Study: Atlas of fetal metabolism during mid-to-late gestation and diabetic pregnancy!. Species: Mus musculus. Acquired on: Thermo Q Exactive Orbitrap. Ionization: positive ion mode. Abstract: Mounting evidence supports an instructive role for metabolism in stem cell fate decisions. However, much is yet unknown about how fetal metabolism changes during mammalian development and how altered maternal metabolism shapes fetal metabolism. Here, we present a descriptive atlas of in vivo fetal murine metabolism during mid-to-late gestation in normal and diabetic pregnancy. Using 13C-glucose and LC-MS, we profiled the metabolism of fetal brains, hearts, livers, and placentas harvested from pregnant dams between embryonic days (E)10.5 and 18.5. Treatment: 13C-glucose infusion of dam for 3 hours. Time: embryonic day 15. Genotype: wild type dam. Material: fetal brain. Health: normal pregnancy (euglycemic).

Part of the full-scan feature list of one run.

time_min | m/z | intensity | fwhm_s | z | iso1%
5.64 | 112.0754 | 2.2e4 | 13 | - | -
5.70 | 166.0715 | 1.7e5 | 25 | - | -
5.70 | 130.0898 | 7.4e4 | 19 | - | -
5.70 | 257.0728 | 6.9e4 | 28 | - | -
5.70 | 212.1074 | 3.6e4 | 32 | - | -
5.70 | 185.1639 | 2.2e4 | 22 | - | -
5.75 | 359.1538 | 1.9e5 | 22 | 1 | 18
5.75 | 212.0113 | 7.1e4 | 41 | - | -
5.75 | 786.1594 | 6.7e4 | 29 | 1 | 32
5.75 | 316.1136 | 3.7e4 | 19 | - | -
5.75 | 273.0468 | 2.7e4 | 19 | - | -
5.80 | 160.0960 | 1.6e5 | 41 | - | -
5.80 | 245.1480 | 1.6e5 | 19 | - | -
5.80 | 267.1183 | 1.6e5 | 22 | - | -
5.80 | 174.0377 | 1.3e5 | 28 | - | -
5.80 | 381.1777 | 7.5e4 | 22 | - | -
5.80 | 152.0673 | 6.0e4 | 19 | - | -
5.80 | 117.1071 | 4.9e4 | 16 | - | -
5.80 | 90.0551 | 4.6e4 | 32 | - | -
5.80 | 350.1537 | 3.1e4 | 19 | - | -
5.80 | 448.0831 | 2.4e4 | 32 | - | -
5.85 | 117.0871 | 2.1e5 | 22 | - | -
5.85 | 354.2001 | 1.7e5 | 34 | 1 | 27
5.85 | 235.0791 | 8.5e4 | 44 | - | -
5.85 | 445.1622 | 6.1e4 | 53 | - | -
5.85 | 368.1647 | 4.8e4 | 12 | - | -
5.85 | 190.0116 | 4.4e4 | 25 | - | -
5.85 | 155.0418 | 4.2e4 | 19 | - | -
5.85 | 173.0801 | 3.2e4 | 22 | - | -
5.91 | 286.1743 | 1.4e5 | 34 | - | -
5.91 | 117.0580 | 1.2e5 | 22 | - | -
5.91 | 498.2776 | 9.1e4 | 32 | - | -
5.91 | 211.1041 | 8.2e4 | 19 | - | -
5.91 | 231.1692 | 7.2e4 | 22 | - | -
5.91 | 212.1750 | 6.6e4 | 35 | - | -
5.91 | 254.1220 | 6.5e4 | 22 | - | -
5.91 | 182.1061 | 5.9e4 | 19 | - | -
5.91 | 224.0575 | 5.6e4 | 19 | - | -
5.91 | 203.1016 | 4.6e4 | 60 | - | -
5.96 | 147.0432 | 1.6e5 | 22 | - | -
5.96 | 272.0783 | 1.4e5 | 28 | - | -
5.96 | 226.0437 | 1.3e5 | 28 | - | -
5.96 | 198.0880 | 1.3e5 | 19 | - | -
5.96 | 123.0438 | 1.2e5 | 22 | - | -
5.96 | 119.0486 | 1.2e5 | 22 | - | -
5.96 | 157.0964 | 1.1e5 | 41 | - | -
5.96 | 297.1428 | 1.0e5 | 25 | - | -
5.96 | 350.0994 | 1.0e5 | 19 | - | -
5.96 | 387.1405 | 1.0e5 | 19 | - | -
5.96 | 253.1144 | 9.0e4 | 25 | - | -
5.96 | 219.1326 | 8.0e4 | 38 | - | -
5.96 | 123.0400 | 7.8e4 | 116 | - | -
5.96 | 160.0336 | 7.8e4 | 32 | - | -
5.96 | 154.0257 | 7.6e4 | 25 | - | -
5.96 | 111.0551 | 6.7e4 | 227 | - | -
5.96 | 279.0993 | 6.0e4 | 25 | - | -
5.96 | 227.1377 | 3.9e4 | 25 | - | -
5.96 | 252.0472 | 2.7e4 | 29 | - | -
5.96 | 434.3319 | 2.2e4 | 25 | - | -
6.01 | 371.1109 | 1.9e5 | 22 | - | -
6.01 | 309.1457 | 1.4e5 | 31 | - | -
6.01 | 229.1535 | 1.3e5 | 28 | - | -
6.01 | 204.0620 | 1.3e5 | 19 | - | -
6.01 | 393.1664 | 8.0e4 | 34 | - | -
6.01 | 116.0158 | 7.4e4 | 25 | - | -
6.01 | 212.0578 | 6.9e4 | 29 | - | -
6.01 | 452.3191 | 2.8e4 | 47 | - | -
6.07 | 188.0341 | 2.1e5 | 19 | - | -
6.07 | 158.0916 | 1.7e5 | 25 | - | -
6.07 | 174.1478 | 5.7e4 | 28 | - | -
6.07 | 284.0970 | 5.7e4 | 22 | - | -
6.12 | 160.1238 | 1.4e5 | 25 | - | -
6.12 | 329.1521 | 1.2e5 | 38 | - | -
6.12 | 116.0482 | 8.5e4 | 19 | - | -
6.12 | 369.2105 | 4.6e4 | 25 | - | -
6.12 | 225.0857 | 3.2e4 | 22 | - | -
6.17 | 116.0958 | 1.1e5 | 28 | - | -
6.17 | 117.0768 | 8.1e4 | 18 | - | -
6.17 | 247.1274 | 6.8e4 | 25 | - | -
6.17 | 116.0435 | 6.3e4 | 38 | - | -
6.22 | 160.1253 | 2.4e5 | 25 | - | -
6.22 | 213.0624 | 1.8e5 | 18 | - | -
6.22 | 364.1148 | 7.0e4 | 12 | - | -
6.22 | 160.1166 | 5.1e4 | 22 | - | -
6.22 | 175.0816 | 4.7e4 | 25 | - | -
6.22 | 90.0915 | 4.0e4 | 53 | - | -
6.27 | 161.1296 | 1.5e5 | 22 | - | -
6.27 | 175.1317 | 5.9e4 | 19 | - | -
6.32 | 160.1119 | 2.3e5 | 16 | - | -
6.32 | 162.1679 | 2.2e5 | 9 | - | -
6.32 | 160.1394 | 2.2e5 | 25 | - | -
6.32 | 596.2130 | 1.1e5 | 25 | - | -
6.32 | 160.1381 | 9.4e4 | 31 | - | -
6.32 | 102.0912 | 7.0e4 | 28 | - | -
6.32 | 362.1186 | 6.9e4 | 12 | - | -
6.32 | 160.1047 | 6.5e4 | 19 | - | -
6.32 | 160.1433 | 6.0e4 | 18 | - | -
6.32 | 349.2062 | 5.1e4 | 16 | - | -
6.32 | 291.0198 | 5.0e4 | 22 | - | -
6.32 | 279.1169 | 4.6e4 | 25 | - | -
6.32 | 207.1580 | 4.3e4 | 44 | - | -
6.32 | 386.1934 | 4.3e4 | 22 | - | -
6.38 | 269.0380 | 1.7e5 | 22 | - | -
6.38 | 183.0423 | 9.3e4 | 22 | - | -
6.38 | 160.1469 | 7.8e4 | 16 | - | -
6.38 | 230.0413 | 6.3e4 | 16 | - | -
6.38 | 112.0754 | 6.0e4 | 25 | - | -
6.38 | 176.1038 | 5.1e4 | 22 | - | -
6.38 | 139.0172 | 4.8e4 | 63 | - | -
6.38 | 154.0436 | 4.3e4 | 31 | - | -
6.38 | 407.1079 | 4.2e4 | 18 | - | -
6.38 | 224.1117 | 4.1e4 | 19 | - | -
6.38 | 145.0966 | 3.4e4 | 25 | - | -
6.43 | 276.1943 | 5.3e4 | 44 | - | -
6.43 | 260.0726 | 4.9e4 | 32 | - | -
6.43 | 172.1515 | 4.4e4 | 44 | - | -
6.43 | 220.0804 | 3.9e4 | 16 | - | -
6.43 | 129.0654 | 3.5e4 | 35 | - | -
6.43 | 208.0441 | 2.8e4 | 25 | - | -
6.43 | 104.0820 | 2.6e4 | 29 | - | -
6.43 | 83.0606 | 1.8e4 | 22 | - | -
6.48 | 203.0515 | 1.4e5 | 19 | - | -
6.48 | 180.0858 | 1.1e5 | 19 | - | -
6.48 | 262.1271 | 8.4e4 | 16 | - | -
6.48 | 254.0680 | 6.4e4 | 28 | - | -
6.48 | 252.1427 | 6.1e4 | 63 | - | -
6.48 | 156.1014 | 4.8e4 | 32 | - | -
6.48 | 240.1410 | 4.4e4 | 59 | - | -
6.48 | 158.1169 | 3.7e4 | 35 | - | -
6.48 | 236.1488 | 3.5e4 | 16 | - | -
6.48 | 158.0805 | 2.9e4 | 44 | - | -
6.48 | 276.1539 | 2.8e4 | 13 | - | -
6.48 | 100.1120 | 2.0e4 | 19 | - | -
6.53 | 192.0492 | 1.6e5 | 22 | - | -
6.53 | 259.0910 | 1.2e5 | 22 | - | -
6.53 | 225.0704 | 1.1e5 | 22 | - | -
6.53 | 102.0542 | 1.0e5 | 16 | - | -
6.53 | 212.0632 | 1.0e5 | 22 | - | -
6.53 | 344.0869 | 1.0e5 | 25 | - | -
6.53 | 220.0627 | 8.9e4 | 19 | - | -
6.53 | 202.0700 | 8.3e4 | 25 | - | -
6.53 | 248.1114 | 6.4e4 | 22 | - | -
6.53 | 168.0757 | 6.0e4 | 19 | - | -
6.53 | 330.1278 | 5.5e4 | 19 | - | -
6.53 | 164.0658 | 5.2e4 | 69 | - | -
6.53 | 342.2003 | 5.2e4 | 19 | - | -
6.53 | 282.1169 | 5.0e4 | 19 | - | -
6.53 | 210.0598 | 4.7e4 | 13 | - | -
6.53 | 305.1260 | 4.2e4 | 22 | - | -
6.53 | 196.0795 | 3.0e4 | 28 | - | -
6.53 | 209.0759 | 2.8e4 | 19 | - | -
6.53 | 190.0488 | 2.6e4 | 28 | - | -
6.53 | 150.0752 | 2.5e4 | 19 | - | -
6.53 | 203.0733 | 2.5e4 | 13 | - | -
6.59 | 212.1257 | 1.3e5 | 38 | - | -
6.59 | 332.0733 | 1.2e5 | 22 | - | -
6.59 | 440.2031 | 1.2e5 | 72 | - | -
6.59 | 136.0611 | 5.0e4 | 56 | - | -
6.59 | 382.1981 | 3.8e4 | 32 | - | -
6.59 | 190.0812 | 3.5e4 | 16 | - | -
6.59 | 101.0709 | 3.1e4 | 29 | - | -
6.59 | 351.1559 | 2.8e4 | 16 | - | -
6.59 | 487.2098 | 1.9e4 | 19 | - | -
6.64 | 241.1280 | 2.3e5 | 22 | 1 | 11
6.64 | 120.0492 | 1.9e5 | 25 | - | -
6.64 | 149.1277 | 7.5e4 | 19 | - | -
6.64 | 350.0995 | 6.9e4 | 22 | - | -
6.64 | 416.1534 | 3.6e4 | 16 | - | -
6.64 | 366.1138 | 3.6e4 | 13 | - | -
6.64 | 229.1283 | 3.4e4 | 22 | - | -
6.64 | 360.1380 | 3.1e4 | 22 | - | -
6.64 | 189.0294 | 2.5e4 | 16 | - | -
6.64 | 189.1055 | 2.4e4 | 22 | - | -
6.64 | 365.2047 | 1.9e4 | 22 | - | -
6.69 | 120.0774 | 2.3e5 | 13 | - | -
6.69 | 90.0550 | 2.3e5 | 13 | - | -
6.69 | 164.0285 | 1.8e5 | 19 | - | -
6.69 | 193.0938 | 1.5e5 | 25 | - | -
6.69 | 211.0873 | 1.4e5 | 22 | - | -
6.69 | 277.0877 | 6.6e4 | 22 | - | -
6.69 | 209.0678 | 6.1e4 | 32 | - | -
6.69 | 200.1119 | 4.8e4 | 25 | - | -
6.69 | 195.0869 | 4.4e4 | 38 | - | -
6.69 | 208.0772 | 4.4e4 | 16 | - | -
6.69 | 372.0814 | 4.1e4 | 19 | - | -
6.69 | 429.1562 | 3.8e4 | 19 | - | -
6.69 | 345.1668 | 2.9e4 | 16 | - | -
6.69 | 261.1541 | 2.6e4 | 19 | - | -
6.69 | 401.1739 | 2.4e4 | 16 | - | -
6.69 | 543.1793 | 2.2e4 | 13 | - | -
6.69 | 359.1819 | 2.1e4 | 13 | - | -
6.69 | 299.3038 | 2.0e4 | 22 | - | -
6.75 | 212.0604 | 2.3e5 | 35 | - | -
6.75 | 205.1172 | 2.1e5 | 22 | - | -
6.75 | 120.0828 | 1.9e5 | 22 | - | -
6.75 | 212.1045 | 1.8e5 | 35 | - | -
6.75 | 120.0723 | 1.4e5 | 22 | - | -
6.75 | 380.1491 | 1.4e5 | 16 | 1 | 22
6.75 | 176.1272 | 1.4e5 | 22 | - | -
6.75 | 314.0828 | 1.2e5 | 16 | - | -
6.75 | 503.2055 | 1.1e5 | 19 | - | -
6.75 | 384.1474 | 9.3e4 | 25 | - | -
6.75 | 302.1426 | 8.9e4 | 19 | - | -
6.75 | 213.0838 | 7.7e4 | 13 | - | -
6.75 | 232.0416 | 7.6e4 | 19 | - | -
6.75 | 292.1010 | 7.4e4 | 19 | - | -
6.75 | 396.1265 | 7.2e4 | 13 | - | -
6.75 | 221.0410 | 7.2e4 | 19 | - | -
6.75 | 212.1747 | 6.5e4 | 16 | - | -
6.75 | 422.1034 | 6.2e4 | 16 | - | -
6.75 | 146.1644 | 5.9e4 | 35 | - | -
6.75 | 212.0116 | 5.8e4 | 28 | - | -
6.75 | 411.1589 | 5.5e4 | 16 | - | -
6.75 | 212.1355 | 5.3e4 | 35 | - | -
6.75 | 212.1106 | 5.2e4 | 35 | - | -
6.75 | 155.0419 | 5.1e4 | 16 | - | -
6.75 | 286.1051 | 5.0e4 | 16 | - | -
6.75 | 176.0909 | 3.8e4 | 28 | - | -
6.75 | 219.0964 | 3.4e4 | 25 | - | -
6.75 | 734.5623 | 2.9e4 | 32 | - | -
6.75 | 374.1630 | 2.9e4 | 16 | - | -
6.75 | 168.0678 | 2.8e4 | 35 | - | -
6.75 | 250.0840 | 2.8e4 | 13 | - | -
6.75 | 387.0170 | 2.6e4 | 13 | - | -
6.75 | 211.8468 | 2.1e4 | 13 | - | -
6.75 | 89.1074 | 1.5e4 | 16 | - | -
6.75 | 174.1116 | 1.4e4 | 19 | - | -
6.80 | 310.1113 | 2.1e5 | 22 | 1 | 14
6.80 | 358.1951 | 1.9e5 | 22 | 1 | 21
6.80 | 332.0932 | 1.7e5 | 16 | - | -
6.80 | 198.0418 | 1.3e5 | 19 | - | -
6.80 | 239.1224 | 1.2e5 | 16 | - | -
6.80 | 429.1689 | 1.1e5 | 16 | - | -
6.80 | 236.0719 | 9.1e4 | 19 | - | -
6.80 | 174.0752 | 8.8e4 | 19 | - | -
6.80 | 181.0322 | 8.5e4 | 13 | - | -
6.80 | 302.1328 | 8.0e4 | 16 | - | -
6.80 | 274.0905 | 7.6e4 | 22 | - | -
6.80 | 249.0358 | 6.3e4 | 16 | - | -
6.80 | 102.0438 | 6.3e4 | 19 | - | -
6.80 | 228.1065 | 5.9e4 | 41 | - | -
6.80 | 310.1285 | 5.4e4 | 16 | - | -
6.80 | 187.1066 | 5.0e4 | 22 | - | -
6.80 | 332.1095 | 4.8e4 | 13 | - | -
6.80 | 487.2767 | 4.0e4 | 16 | - | -
6.80 | 502.2726 | 3.9e4 | 19 | - | -
6.80 | 247.1084 | 3.7e4 | 16 | - | -
6.80 | 432.2339 | 3.5e4 | 29 | - | -
6.80 | 230.0259 | 3.4e4 | 25 | - | -
6.80 | 311.1064 | 3.4e4 | 25 | - | -
6.80 | 733.5506 | 3.0e4 | 25 | - | -
6.80 | 135.0661 | 2.2e4 | 29 | - | -
6.80 | 226.0784 | 2.2e4 | 13 | - | -
6.80 | 782.5625 | 2.2e4 | 25 | - | -
6.80 | 196.0630 | 1.9e4 | 13 | - | -
6.85 | 120.0590 | 2.3e5 | 22 | - | -
6.85 | 120.0710 | 2.1e5 | 22 | 1 | 13
6.85 | 290.1329 | 2.1e5 | 19 | - | -
6.85 | 120.0568 | 1.9e5 | 19 | - | -
6.85 | 212.0857 | 1.8e5 | 25 | - | -
6.85 | 212.1296 | 1.7e5 | 28 | 1 | 8
6.85 | 279.0461 | 1.6e5 | 13 | - | -
6.85 | 213.0931 | 1.4e5 | 16 | - | -
6.85 | 120.1701 | 9.9e4 | 19 | - | -
6.85 | 346.1223 | 5.8e4 | 16 | - | -
6.85 | 330.1369 | 5.4e4 | 13 | - | -
6.85 | 204.0968 | 4.5e4 | 35 | - | -
6.85 | 231.0963 | 4.3e4 | 22 | - | -
6.85 | 228.1218 | 4.1e4 | 44 | - | -
6.85 | 260.1702 | 4.0e4 | 25 | - | -
6.85 | 373.2059 | 4.0e4 | 16 | - | -
6.85 | 441.1523 | 3.9e4 | 19 | - | -
6.85 | 245.1118 | 3.8e4 | 28 | - | -
6.85 | 123.0547 | 3.3e4 | 38 | - | -
6.85 | 210.0961 | 2.7e4 | 32 | - | -
6.85 | 103.0520 | 2.3e4 | 16 | - | -
6.85 | 212.3405 | 2.2e4 | 25 | - | -
6.85 | 169.1326 | 2.0e4 | 29 | - | -
6.85 | 128.0702 | 2.0e4 | 22 | - | -
6.91 | 120.0549 | 2.3e5 | 9 | - | -
6.91 | 120.0738 | 2.2e5 | 16 | - | -
6.91 | 120.1014 | 1.6e5 | 13 | - | -
6.91 | 188.1021 | 1.1e5 | 25 | - | -
6.91 | 212.0713 | 8.4e4 | 9 | - | -
6.91 | 401.2119 | 8.1e4 | 22 | - | -
6.91 | 148.0596 | 7.9e4 | 22 | - | -
6.91 | 212.1140 | 7.8e4 | 22 | - | -
6.91 | 86.0601 | 7.0e4 | 41 | - | -
6.91 | 212.1198 | 6.1e4 | 16 | - | -
6.91 | 212.0769 | 4.1e4 | 13 | - | -
6.91 | 439.2081 | 2.6e4 | 19 | - | -
6.91 | 268.0832 | 2.1e4 | 16 | - | -
6.95 | 523.0450 | 1.5e5 | 12 | - | -
6.95 | 398.0307 | 1.3e5 | 24 | - | -
6.95 | 223.0800 | 1.0e5 | 22 | - | -
6.95 | 370.0925 | 8.3e4 | 16 | - | -
6.95 | 308.0891 | 5.6e4 | 38 | - | -
6.95 | 240.1064 | 3.1e4 | 19 | - | -
6.95 | 163.9769 | 3.0e4 | 12 | - | -
7.01 | 745.1346 | 2.4e5 | 12 | - | -
7.01 | 174.0865 | 2.0e5 | 18 | - | -
7.01 | 385.1516 | 1.8e5 | 12 | - | -
7.01 | 280.0902 | 1.2e5 | 16 | - | -
7.01 | 233.1119 | 7.2e4 | 19 | - | -
7.01 | 250.1488 | 5.9e4 | 12 | - | -
7.06 | 258.0862 | 2.1e5 | 15 | - | -
7.06 | 283.1084 | 1.9e5 | 18 | - | -
7.06 | 98.9832 | 1.4e5 | 12 | - | -
7.06 | 469.1951 | 1.0e5 | 15 | - | -
7.06 | 86.0957 | 1.0e5 | 12 | - | -
7.11 | 126.0118 | 2.2e5 | 15 | - | -
7.11 | 515.2095 | 1.3e5 | 12 | - | -
7.11 | 250.9936 | 1.2e5 | 18 | - | -
7.11 | 110.0069 | 1.2e5 | 15 | - | -
7.11 | 258.4397 | 1.2e5 | 15 | - | -
7.16 | 127.0184 | 2.4e5 | 24 | - | -
7.16 | 468.1059 | 2.1e5 | 15 | - | -
7.16 | 508.1364 | 1.8e5 | 15 | - | -
7.16 | 520.0844 | 1.6e5 | 21 | - | -
7.16 | 633.1496 | 1.6e5 | 9 | - | -
7.20 | 340.0823 | 1.2e5 | 15 | - | -
7.20 | 751.0896 | 1.1e5 | 15 | - | -
7.25 | 257.0898 | 2.0e5 | 15 | - | -
7.25 | 598.0956 | 1.8e5 | 27 | - | -
7.25 | 507.1185 | 1.7e5 | 15 | - | -
7.30 | 90.0458 | 1.6e5 | 30 | - | -
7.30 | 647.1306 | 1.3e5 | 12 | - | -
7.30 | 90.0646 | 8.9e4 | 30 | - | -
7.40 | 123.0550 | 2.2e5 | 27 | - | -
7.40 | 136.0608 | 1.8e5 | 18 | - | -
7.40 | 473.0821 | 1.5e5 | 15 | - | -
7.45 | 147.0655 | 1.5e5 | 12 | - | -
7.45 | 249.1543 | 1.3e5 | 24 | - | -
7.51 | 147.0872 | 2.1e5 | 15 | - | -
7.51 | 151.0891 | 2.1e5 | 18 | - | -
7.51 | 129.0653 | 2.1e5 | 24 | - | -
7.51 | 325.1522 | 1.4e5 | 30 | - | -
7.51 | 73.7898 | 7.5e4 | 15 | - | -
7.56 | 433.1033 | 1.5e5 | 18 | - | -
7.56 | 186.1048 | 1.1e5 | 15 | - | -
7.56 | 367.1479 | 9.6e4 | 12 | - | -
7.61 | 101.0709 | 2.2e5 | 21 | - | -
7.61 | 358.1620 | 2.1e5 | 18 | - | -
7.61 | 169.0573 | 1.9e5 | 21 | - | -
7.61 | 171.0756 | 1.3e5 | 15 | - | -
7.61 | 124.0866 | 9.1e4 | 196 | - | -
7.66 | 615.1717 | 1.9e5 | 12 | - | -
7.66 | 160.1073 | 1.7e5 | 18 | - | -
7.71 | 616.1697 | 1.4e5 | 15 | - | -
7.71 | 531.1333 | 1.2e5 | 15 | - | -
7.71 | 175.0889 | 1.1e5 | 30 | - | -
7.71 | 161.1275 | 9.6e4 | 18 | - | -
7.71 | 349.1156 | 9.2e4 | 21 | - | -
7.71 | 266.1219 | 7.6e4 | 18 | - | -
7.71 | 219.1731 | 5.7e4 | 12 | - | -
7.76 | 104.0749 | 1.9e5 | 21 | - | -
7.76 | 513.1364 | 1.4e5 | 15 | - | -
7.76 | 523.1439 | 1.3e5 | 18 | - | -
7.76 | 361.1808 | 1.2e5 | 12 | - | -
7.76 | 309.1274 | 1.1e5 | 18 | - | -
7.76 | 104.0849 | 9.9e4 | 27 | - | -
7.76 | 330.1407 | 8.7e4 | 12 | - | -
7.81 | 98.9832 | 2.3e5 | 15 | - | -
7.81 | 104.0421 | 2.0e5 | 24 | - | -
7.81 | 104.0776 | 9.1e4 | 27 | - | -
7.81 | 104.0620 | 8.7e4 | 33 | - | -
7.81 | 238.0439 | 7.9e4 | 12 | - | -
7.85 | 148.0414 | 2.1e5 | 21 | - | -
7.85 | 105.0675 | 2.0e5 | 24 | - | -
7.85 | 198.0516 | 1.6e5 | 18 | - | -
7.85 | 156.0411 | 9.5e4 | 30 | - | -
7.85 | 273.0734 | 9.4e4 | 18 | - | -
7.90 | 367.0642 | 2.3e5 | 18 | - | -
7.90 | 104.0806 | 2.1e5 | 12 | - | -
7.90 | 84.0445 | 2.0e5 | 21 | - | -
7.90 | 86.0959 | 1.7e5 | 18 | - | -
7.90 | 287.1348 | 1.4e5 | 18 | - | -
7.90 | 91.7834 | 8.1e4 | 18 | - | -
7.90 | 103.0582 | 8.0e4 | 27 | - | -
7.90 | 104.0984 | 7.5e4 | 42 | - | -
7.90 | 146.1646 | 5.8e4 | 27 | - | -
7.90 | 119.1175 | 5.5e4 | 18 | - | -
7.90 | 264.0885 | 5.3e4 | 39 | - | -
7.90 | 71.0720 | 5.0e4 | 21 | - | -
7.90 | 103.9854 | 4.7e4 | 24 | - | -
7.90 | 85.0478 | 4.7e4 | 24 | - | -
7.95 | 339.1058 | 1.7e5 | 18 | - | -
7.95 | 309.0856 | 1.3e5 | 12 | - | -
7.95 | 249.1069 | 1.3e5 | 21 | - | -
7.95 | 514.1326 | 1.2e5 | 15 | - | -
7.95 | 578.2237 | 1.1e5 | 18 | - | -
7.95 | 331.0677 | 8.9e4 | 27 | - | -
7.95 | 80.9730 | 8.5e4 | 18 | - | -
7.95 | 191.1632 | 7.3e4 | 156 | - | -
7.95 | 104.0638 | 7.2e4 | 33 | - | -
7.95 | 421.1091 | 7.2e4 | 24 | - | -
7.95 | 128.0700 | 6.8e4 | 30 | - | -
7.95 | 111.0550 | 5.5e4 | 92 | - | -
7.95 | 148.0849 | 5.3e4 | 18 | - | -
8.00 | 353.1064 | 1.4e5 | 21 | - | -
